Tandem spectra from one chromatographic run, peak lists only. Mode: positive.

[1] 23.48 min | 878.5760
[[527.3217,14.6] [583.3730,5.2] [619.5035,4.5] [637.3393,14.9] [675.3717,12.0] [693.3477,59.2] [731.4437,41.0] [749.4033,100.0] [787.5129,10.8] [805.4530,11.7] [843.6470,12.1] [860.5692,9.8] [861.6346,6.5]]

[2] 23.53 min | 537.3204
[[95.0855,3.9] [104.1070,30.3] [184.0731,7.2] [252.2684,3.6] [264.2683,10.8] [268.0915,32.6] [269.0992,100.0] [299.0614,3.4] [300.0623,3.6] [520.9175,9.7]]

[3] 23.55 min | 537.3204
[[173.0396,4.8] [191.0597,27.9] [209.0546,9.7] [264.2281,3.8] [269.0471,100.0] [270.1163,10.4] [277.1661,5.4] [281.1876,4.7] [282.1607,5.0] [289.1592,16.6] [341.2010,4.2] [439.2438,12.7] [481.2448,5.8] [491.4254,3.3] [500.3536,3.9] [501.4077,6.1] [504.1525,13.5] [506.4553,7.0] [507.4635,3.9] [518.4973,41.1] [519.3929,48.3] [520.1959,40.2] [520.9360,3.7] [527.8967,3.7]]

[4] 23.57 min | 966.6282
[[671.5004,3.1] [819.4863,26.3] [837.4891,100.0] [875.5229,38.7] [893.5153,64.7] [894.2019,3.6] [931.6235,19.0] [948.6639,5.2] [949.5884,9.0]]

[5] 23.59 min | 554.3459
[[211.0257,5.0] [270.2585,10.6] [295.1614,31.2] [304.2690,7.8] [344.2165,10.1] [372.3130,3.4] [413.3774,4.6] [498.3445,6.5] [536.3356,18.4] [537.3433,100.0] [537.9976,3.5]]

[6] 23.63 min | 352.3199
[[88.0834,25.5] [184.0932,3.4] [198.1631,3.2] [212.1970,3.2] [226.0746,3.7] [240.1865,4.9] [247.1995,7.5] [265.2349,6.2] [282.2618,4.2] [295.2274,3.7] [296.1782,13.6] [310.2096,4.2] [317.3644,6.8] [324.3112,4.3] [334.2190,21.8] [335.2895,100.0]]

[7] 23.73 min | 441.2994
[[244.2202,9.2] [270.2992,4.1] [271.1513,4.5] [288.2237,3.5] [315.1529,12.0] [327.1674,5.4] [329.1779,3.8] [339.2154,19.0] [341.1599,7.2] [357.2311,13.7] [367.2917,5.7] [371.1294,4.4] [385.2225,100.0] [395.2884,8.5] [405.3912,3.1] [413.2928,62.6] [423.2930,30.4] [424.2461,4.2]]

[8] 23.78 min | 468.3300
[[226.2524,10.9] [254.2850,4.6] [270.2786,13.3] [294.3151,49.1] [295.3183,32.7] [296.3217,100.0] [298.3097,7.2] [312.3257,18.2] [313.3289,11.7] [314.3322,43.6] [315.2281,4.0] [316.2326,11.2] [351.2076,4.4] [352.2080,10.2] [379.2188,6.2] [380.2203,11.9] [393.2970,3.2] [394.2975,9.1] [422.2867,9.7] [430.3347,24.3] [450.3262,21.9]]

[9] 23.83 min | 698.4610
[[119.0849,4.1] [120.9670,3.0] [137.0997,3.2] [141.9863,3.0] [184.0732,17.0] [207.1113,3.2] [216.9202,3.4] [252.2673,18.0] [264.2680,100.0] [282.2784,8.3] [297.3246,3.0] [311.2943,14.2] [513.7969,3.4] [518.4898,11.2] [536.6066,3.1] [563.0173,3.1] [676.5140,3.3] [698.4601,5.9]]

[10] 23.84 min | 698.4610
[[264.3306,7.0] [311.3422,6.7] [425.3854,3.8] [506.5170,4.4] [518.4960,100.0] [520.5256,10.3] [536.4942,42.4] [551.4315,3.8] [564.4544,5.0] [569.3506,11.9] [600.5927,14.8] [607.4686,16.9] [625.3450,91.0] [638.6195,6.5] [655.6359,6.5] [663.4545,14.2] [668.4276,5.7] [680.6003,31.6] [681.4541,66.9]]

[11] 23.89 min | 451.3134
[[219.1741,5.4] [233.1534,11.0] [269.1272,5.2] [281.1280,4.1] [296.3223,4.6] [299.1190,5.6] [315.2289,14.0] [345.2397,5.7] [351.2054,94.4] [369.1886,4.1] [381.2166,21.6] [395.2581,7.6] [397.3067,3.8] [413.3017,5.7] [415.3175,100.0] [421.2837,11.8] [433.2821,7.9]]

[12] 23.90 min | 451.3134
[[219.1169,5.4] [227.1751,3.3] [233.1296,8.2] [237.2275,4.7] [255.2166,7.6] [283.2383,4.7] [296.3268,6.2] [338.1902,4.4] [339.1631,5.9] [351.2015,61.0] [367.2775,3.3] [368.1948,5.3] [369.1940,13.0] [380.2332,3.6] [381.2176,39.1] [393.2517,3.8] [394.3056,19.7] [395.2604,38.2] [405.3401,3.8] [413.3293,16.1] [414.3549,7.2] [415.3371,100.0] [416.2963,5.3] [421.2971,11.2] [423.3945,5.5] [432.3485,8.8] [433.3326,51.2] [434.3452,6.5]]

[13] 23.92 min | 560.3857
[[177.0299,10.7] [251.1357,3.5] [270.2435,4.5] [315.1880,3.7] [328.3167,6.5] [388.2938,5.4] [397.2928,9.2] [403.0773,4.9] [404.2937,4.2] [413.3992,3.7] [417.0439,5.0] [419.3802,6.1] [425.3500,8.5] [429.2822,3.2] [471.3304,8.7] [473.3376,3.7] [486.2735,7.3] [487.3124,3.4] [489.4563,3.2] [501.3551,4.3] [503.3656,4.9] [504.3174,28.7] [514.4409,6.9] [524.4272,8.5] [525.4611,17.4] [542.4283,100.0] [543.4405,58.8] [551.5986,32.1]]

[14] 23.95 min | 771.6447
[[184.0710,25.4] [312.2766,7.8] [313.3229,12.5] [407.3113,12.0] [408.3086,8.4] [431.2613,20.8] [432.2157,18.8] [433.2667,43.6] [442.2241,6.1] [459.2661,35.9] [460.2330,20.5] [461.2744,24.6] [484.4261,7.3] [577.6227,6.9] [599.5667,11.8] [613.5283,8.2] [630.7147,14.5] [673.6045,27.2] [674.6261,12.7] [684.2055,5.7] [713.4692,8.4] [718.5497,6.0] [728.4855,6.3] [729.6014,7.5] [735.6031,15.9] [736.5415,6.6] [753.5045,100.0] [754.5212,56.0]]

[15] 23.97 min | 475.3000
[[195.1368,4.3] [196.1402,4.1] [251.0464,38.2] [305.0915,5.1] [306.0981,7.1] [307.1089,100.0] [320.3290,4.4] [321.1160,3.1] [362.1588,15.7] [363.1704,93.4] [415.3164,4.4] [418.2217,6.7] [419.2312,55.3] [457.2502,3.3]]

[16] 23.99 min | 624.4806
[[140.9781,3.9] [281.1017,27.5] [332.2985,4.7] [337.1659,100.0] [338.1813,7.5] [339.2808,4.1] [340.2942,3.1] [606.3847,5.9]]

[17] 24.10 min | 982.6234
[[559.3315,3.5] [615.4506,3.6] [659.3730,3.5] [671.4996,9.9] [689.6724,4.3] [741.4062,3.1] [779.4962,3.7] [797.5011,4.7] [835.5956,45.4] [853.4681,100.0] [891.5728,53.9] [909.5672,48.9] [922.8229,4.6] [929.7363,3.3] [947.6218,19.5] [964.5884,5.7] [965.6575,17.1]]

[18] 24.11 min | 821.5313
[[95.0854,4.3] [120.9656,3.6] [121.1009,4.1] [129.0547,3.7] [135.1167,3.7] [184.0730,100.0] [185.0767,8.4] [219.1739,23.1] [265.2521,4.5] [267.2114,3.7] [269.2260,6.4] [293.2262,10.4] [311.2365,16.4] [339.2889,90.5] [340.2928,3.3] [367.2654,3.5] [385.2728,20.0] [483.2472,4.4] [639.4273,8.1] [649.5209,4.3] [728.9102,4.5]]

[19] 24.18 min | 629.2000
[[171.0709,6.3] [203.1943,4.5] [267.2711,3.2] [269.2246,4.5] [270.2361,5.9] [271.2586,7.0] [289.2146,3.7] [339.3315,3.1] [341.2870,100.0] [342.2929,86.7] [343.2837,11.6] [345.2635,13.8] [355.2335,5.4] [356.1188,3.5] [371.0929,5.3] [372.1110,9.2] [377.2189,5.7] [446.1060,3.5] [497.2830,3.4] [555.5067,3.7] [572.4047,3.9] [573.3621,6.0] [593.4820,3.2] [594.2738,7.7] [610.5491,19.0] [611.4863,40.4] [612.4271,14.3]]

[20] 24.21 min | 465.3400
[[95.0851,5.2] [109.1003,4.8] [172.9050,3.7] [177.0907,28.4] [178.0939,15.3] [191.1781,4.7] [213.8538,4.1] [214.9852,8.0] [229.0022,22.3] [230.9784,6.2] [270.2774,5.6] [271.2817,4.3] [284.2669,5.7] [299.8330,4.8] [334.8458,4.4] [341.2441,6.2] [359.7303,3.7] [363.2053,23.7] [377.2208,65.3] [409.2447,11.2] [409.2615,11.1] [411.3221,8.5] [427.3191,5.2] [429.3328,100.0] [432.3005,6.9] [433.2836,10.7] [447.2970,20.7]]

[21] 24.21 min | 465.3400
[[177.0778,10.5] [178.0166,5.6] [193.1251,4.8] [196.9490,8.1] [209.1943,4.2] [211.0934,9.1] [241.2926,4.5] [255.2923,6.8] [259.1809,6.5] [269.2392,6.3] [270.2684,5.0] [353.2050,5.4] [363.2213,8.7] [377.2320,18.1] [381.2547,4.4] [383.2346,7.7] [391.2411,15.4] [395.2936,5.9] [405.4212,5.9] [409.2552,55.6] [419.4306,7.8] [429.3524,55.8] [432.2750,6.6] [433.2856,7.9] [437.3156,7.4] [447.3332,100.0] [448.3605,17.2] [449.2343,6.6]]

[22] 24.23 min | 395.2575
[[95.0845,31.4] [97.0956,21.4] [109.0764,71.1] [111.0976,38.7] [123.0832,52.7] [125.0776,30.8] [137.0889,49.4] [139.0814,19.6] [149.1012,11.0] [151.0987,74.5] [153.0859,11.6] [165.1145,54.2] [177.1006,13.4] [179.1573,34.2] [191.1452,30.5] [193.1526,61.4] [207.1858,18.2] [221.1761,11.9] [233.2000,33.6] [235.1936,29.8] [275.2517,11.8] [317.2826,12.3] [333.3311,13.5] [335.2824,10.9] [339.1919,49.3] [351.3425,19.4] [359.3584,74.1] [377.3341,100.0]]

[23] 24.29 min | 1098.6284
[[289.2065,15.6] [493.3473,3.8] [549.3332,32.7] [573.3546,6.3] [609.3569,4.0] [741.4943,4.8] [777.4733,5.7] [793.3885,8.2] [832.8205,5.5] [833.5237,100.0] [857.4976,42.7] [909.5746,9.7] [965.5790,3.6] [983.6088,9.6] [1080.2289,5.5] [1081.1462,4.0] [1081.8116,6.4]]

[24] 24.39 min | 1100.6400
[[289.2164,11.7] [290.1906,6.8] [549.3899,14.9] [550.3626,26.0] [551.3896,19.0] [573.3259,4.8] [574.4082,6.1] [575.5107,4.9] [610.4686,4.7] [742.3461,3.7] [743.4816,4.9] [779.5684,4.4] [794.4684,5.5] [795.5890,6.0] [833.6280,11.4] [834.5239,62.3] [835.5181,100.0] [857.5841,7.9] [858.5507,25.3] [859.5123,47.6] [911.6393,12.8] [967.5314,5.6] [985.6700,10.2] [1027.6942,5.2] [1065.0269,3.6] [1082.0648,8.1] [1082.8815,13.6] [1083.6649,9.0]]

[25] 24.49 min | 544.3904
[[183.9939,17.1] [270.3228,11.6] [283.1956,6.0] [285.2221,6.7] [288.2600,10.0] [304.2612,8.2] [332.3780,8.7] [355.3102,22.4] [383.2345,24.9] [397.3327,11.9] [401.1159,11.7] [414.3951,4.7] [430.3469,6.2] [446.2721,5.8] [457.2837,12.5] [485.3840,8.6] [487.3288,13.3] [488.3269,55.4] [497.3516,16.3] [498.3947,10.2] [507.5896,6.1] [508.3823,13.1] [509.4451,53.0] [525.4702,29.0] [526.4252,100.0] [527.3965,76.4] [535.1761,11.6] [535.9797,5.6]]

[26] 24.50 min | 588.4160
[[132.0665,100.0] [315.1112,7.6] [425.3812,33.6] [441.3190,16.8] [476.3434,3.2] [532.3171,10.7] [553.2712,30.1] [570.4532,27.9] [571.3611,43.1]]

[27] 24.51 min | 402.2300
[[270.2790,0.9] [283.2631,2.4] [289.0987,2.8] [290.1017,2.1] [345.1615,25.8] [346.1646,29.2] [402.2270,100.0]]

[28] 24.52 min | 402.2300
[[270.2854,4.0] [283.2488,27.9] [345.1638,100.0] [346.1605,78.2] [383.3398,3.1] [384.3198,6.1]]

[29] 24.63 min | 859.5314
[[184.0731,69.1] [185.0773,4.7] [207.9978,5.9] [233.1537,5.9] [234.1571,3.3] [283.0185,100.0] [284.0220,11.9] [285.0222,3.6] [313.2730,7.9] [576.5050,7.5] [577.5165,10.8] [599.4995,3.3]]

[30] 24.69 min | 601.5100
[[204.1248,3.3] [269.1950,4.7] [270.2145,7.6] [271.2169,3.7] [312.3592,3.3] [313.2692,58.4] [314.2622,100.0] [315.2593,59.9] [583.4127,4.3]]

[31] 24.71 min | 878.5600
[[184.0696,16.1] [286.9192,33.6] [510.3976,18.8] [570.4768,14.2] [577.5805,15.8] [578.6746,12.2] [579.5927,17.6] [594.4221,9.4] [599.6368,7.2] [605.6332,19.8] [619.5429,11.9] [640.5708,6.5] [666.2923,10.9] [693.5071,9.8] [712.3903,8.1] [819.6416,20.7] [822.6792,7.9] [835.6216,9.7] [842.7048,20.4] [843.6965,14.5] [844.6739,8.2] [858.3972,8.4] [860.0159,22.2] [860.7280,100.0] [861.7256,42.5] [862.8691,9.2] [866.5879,6.5] [869.5647,8.4]]

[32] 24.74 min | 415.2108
[[91.0447,3.1] [119.0300,100.0] [126.9974,6.8] [131.0061,3.2] [133.0151,4.8] [247.0712,3.2] [267.2027,6.0] [277.0450,6.5] [279.0638,3.5] [295.0867,25.8] [358.2220,5.2] [359.2126,8.3] [396.3744,8.2] [397.2945,19.3]]

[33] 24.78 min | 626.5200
[[171.0900,3.4] [203.1427,4.8] [239.1785,3.3] [269.1706,7.6] [270.2076,4.0] [313.2625,6.1] [339.2820,100.0] [340.2809,63.9] [369.2865,4.5] [626.5247,3.1]]

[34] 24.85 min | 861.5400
[[184.0146,6.2] [270.2892,3.5] [313.2668,3.2] [314.2858,4.5] [344.2244,5.3] [345.2769,3.6] [475.3086,5.8] [508.4022,5.6] [509.4632,8.5] [523.2480,15.2] [537.2734,5.2] [599.5765,20.4] [600.5560,33.0] [601.5451,100.0] [676.6490,6.5] [743.6611,4.4] [763.4741,3.2] [774.5992,4.0] [801.6746,11.7] [802.6295,3.4] [825.7202,14.4] [826.6132,3.6] [843.6194,79.1] [844.6296,9.9]]

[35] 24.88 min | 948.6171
[[341.3531,9.6] [385.3358,4.9] [679.5233,3.1] [688.5295,9.6] [707.3703,4.0] [763.4142,9.6] [819.5297,14.4] [887.7473,3.1] [913.6885,3.1] [930.6458,13.0] [931.6985,100.0]]

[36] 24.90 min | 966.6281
[[259.0945,31.2] [471.3059,13.4] [489.2507,20.9] [527.4376,30.1] [545.2968,39.5] [583.4392,14.8] [637.5656,15.5] [639.4302,42.2] [706.5349,22.0] [707.4428,16.8] [725.3806,26.9] [747.5170,24.0] [763.4437,47.2] [781.4220,68.5] [785.6056,46.0] [803.6034,36.6] [819.5907,100.0] [837.5120,77.4] [841.5478,83.1] [859.5241,28.8] [875.6727,37.3] [893.5479,20.7] [897.6435,79.1] [903.6204,20.4] [915.8179,13.8] [931.6144,51.2] [948.8087,25.1] [949.6951,11.4]]

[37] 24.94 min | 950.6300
[[279.0865,4.2] [417.4009,6.1] [419.1870,9.9] [476.3139,8.7] [551.9594,4.1] [601.2831,4.1] [611.7216,4.4] [649.5952,5.3] [689.4938,8.0] [690.5366,21.6] [708.4626,6.9] [709.3688,6.0] [719.6929,5.8] [747.3960,5.7] [765.4758,8.6] [777.6421,5.3] [803.6525,4.5] [807.4576,5.4] [821.5632,21.5] [863.2877,8.4] [887.7606,4.6] [889.7936,8.8] [890.7506,31.2] [894.7253,5.6] [914.6808,7.7] [915.7276,18.0] [932.6226,51.1] [933.7880,100.0]]

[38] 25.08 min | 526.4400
[[195.1381,27.8] [196.1414,18.2] [270.2792,47.5] [271.2826,57.6] [272.2859,5.0] [281.1747,6.8] [282.1782,7.9] [342.2274,3.1] [343.2312,4.9] [507.4241,91.7] [508.4268,19.3] [526.4377,100.0]]

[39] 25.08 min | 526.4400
[[270.2984,16.5] [271.2949,20.1] [507.5023,100.0] [508.4594,18.0]]

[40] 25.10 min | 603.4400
[[135.0932,11.1] [149.0612,9.5] [245.1935,9.9] [247.2173,20.8] [263.2096,27.8] [264.2153,21.6] [265.2365,100.0] [266.2241,27.8] [269.2979,9.3] [313.2768,12.7] [314.2693,21.8] [315.2414,28.2] [316.2632,16.4] [319.2467,32.5] [320.2289,24.6] [321.2516,21.4] [322.2703,13.1] [339.3353,11.7] [341.3203,29.8] [361.3338,10.4] [459.4021,10.7] [528.5168,15.0] [529.4883,22.3] [547.4755,29.4] [568.4062,11.3] [584.6001,9.8] [585.4758,57.1] [586.4016,16.5]]

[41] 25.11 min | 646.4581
[[132.0447,62.7] [184.0301,13.2] [287.2070,5.4] [341.2920,9.0] [342.2519,6.7] [361.3092,5.3] [405.3518,6.3] [420.3354,7.2] [424.2657,4.9] [437.4870,17.3] [469.4764,6.0] [476.4221,6.2] [483.4545,9.0] [503.2638,20.6] [548.7068,34.0] [572.5753,4.8] [586.4917,6.6] [590.2465,23.3] [591.4207,5.2] [593.2333,4.4] [600.3555,5.6] [602.4957,6.9] [610.8365,17.6] [611.5989,25.0] [627.4914,24.6] [628.5511,100.0] [629.4808,64.6] [637.3950,6.8]]

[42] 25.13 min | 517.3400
[[347.1393,3.5] [348.1431,14.8] [349.1459,14.4] [403.2032,8.6] [404.2061,56.4] [405.2091,100.0] [460.2689,10.7] [461.2723,37.3]]

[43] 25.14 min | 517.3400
[[404.2152,7.5] [405.2273,4.2] [459.3631,15.3] [460.3003,100.0] [461.2316,61.6] [461.8592,3.9]]

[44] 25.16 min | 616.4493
[[229.0770,20.5] [230.2058,13.5] [297.2337,7.5] [298.2704,17.4] [311.3142,16.8] [312.2756,35.3] [313.2547,15.7] [325.1594,7.8] [329.1615,8.0] [341.2790,14.1] [343.1864,35.6] [355.3246,8.0] [441.3568,13.7] [453.3438,39.1] [469.4286,23.7] [476.0388,7.0] [483.4606,11.1] [515.4025,27.1] [542.6015,7.7] [555.8280,6.7] [556.6324,16.5] [560.3973,20.1] [573.5387,7.0] [580.6122,15.3] [581.4423,100.0] [598.3137,83.0] [599.3779,76.1] [607.5855,50.4]]

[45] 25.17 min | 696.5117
[[182.1725,100.0] [264.3193,3.2] [309.3578,3.3] [311.3083,13.8] [516.7128,4.7] [640.3792,4.5] [653.6698,3.0] [661.6292,3.2] [678.5554,31.1] [679.5394,14.4]]

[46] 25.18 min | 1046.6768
[[268.2601,34.9] [286.3532,100.0] [287.3123,7.8] [325.3558,11.4] [339.3777,16.9] [510.2390,8.8] [666.5386,7.1] [720.7474,6.2] [725.2188,9.1] [729.4843,8.5] [730.4892,11.9] [743.5419,7.4] [791.6886,7.2] [824.8469,6.7] [910.7640,9.1] [917.6294,7.2] [945.5409,6.6] [955.6973,6.5] [966.1402,15.1] [969.2380,6.8] [973.6801,9.6] [990.6228,9.2] [1010.6230,23.5] [1011.6804,22.7] [1023.6865,14.2] [1028.7318,82.7] [1029.7473,9.5] [1037.1213,11.7]]

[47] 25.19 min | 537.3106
[[175.0437,4.2] [226.2274,17.7] [227.1552,3.9] [249.1345,4.0] [270.2584,5.3] [281.1183,4.7] [282.2767,5.6] [288.2833,100.0] [289.2621,23.1] [298.3668,4.8] [304.2794,13.1] [305.2780,5.9] [313.2342,5.1] [316.3235,5.0] [339.1975,3.4] [395.3611,69.0] [396.3718,66.9] [415.2109,6.2] [480.3699,4.0] [481.2878,8.0] [501.4672,4.9] [504.1577,7.4] [518.4303,27.8] [519.3903,34.2] [520.2418,22.9]]

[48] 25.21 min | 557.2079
[[183.1227,13.7] [339.9911,13.3] [538.4802,3.1] [540.1129,100.0]]

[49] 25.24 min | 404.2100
[[197.0359,10.9] [198.0390,4.4] [291.0779,37.1] [292.0811,39.8] [347.1402,59.0] [348.1435,100.0] [404.2062,86.2]]

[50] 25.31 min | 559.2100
[[183.0845,7.8] [270.2182,10.8] [271.2519,3.1] [339.8157,3.3] [341.9738,8.9] [503.3294,8.3] [540.5868,5.6] [542.0102,100.0] [542.6406,4.9]]

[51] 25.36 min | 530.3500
[[103.0399,4.4] [122.0711,31.3] [123.0742,6.4] [159.8684,4.3] [199.1063,4.2] [211.0535,4.8] [213.8429,4.3] [252.1013,4.2] [267.1156,11.5] [270.2783,18.0] [271.2820,11.3] [276.9085,4.5] [279.1533,4.6] [300.9091,34.8] [301.9096,5.3] [313.9194,5.2] [318.9207,7.9] [320.7097,5.5] [355.9273,9.3] [361.1612,11.4] [362.1573,10.4] [417.2184,42.6] [418.2211,86.0] [456.2761,10.2] [473.2817,24.0] [474.2839,100.0] [478.2957,6.4] [530.3466,18.7]]

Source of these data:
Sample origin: Homo sapiens
Instrument: LTQ Orbitrap Velos
Preparation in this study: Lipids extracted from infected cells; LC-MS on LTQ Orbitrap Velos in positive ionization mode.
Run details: time: 12 h post-infection; method: lipidomics, positive ionization, LTQ Orbitrap Velos; strain: 2B4; treatment: mock infection; material: cells; dose: MOI 5
Title: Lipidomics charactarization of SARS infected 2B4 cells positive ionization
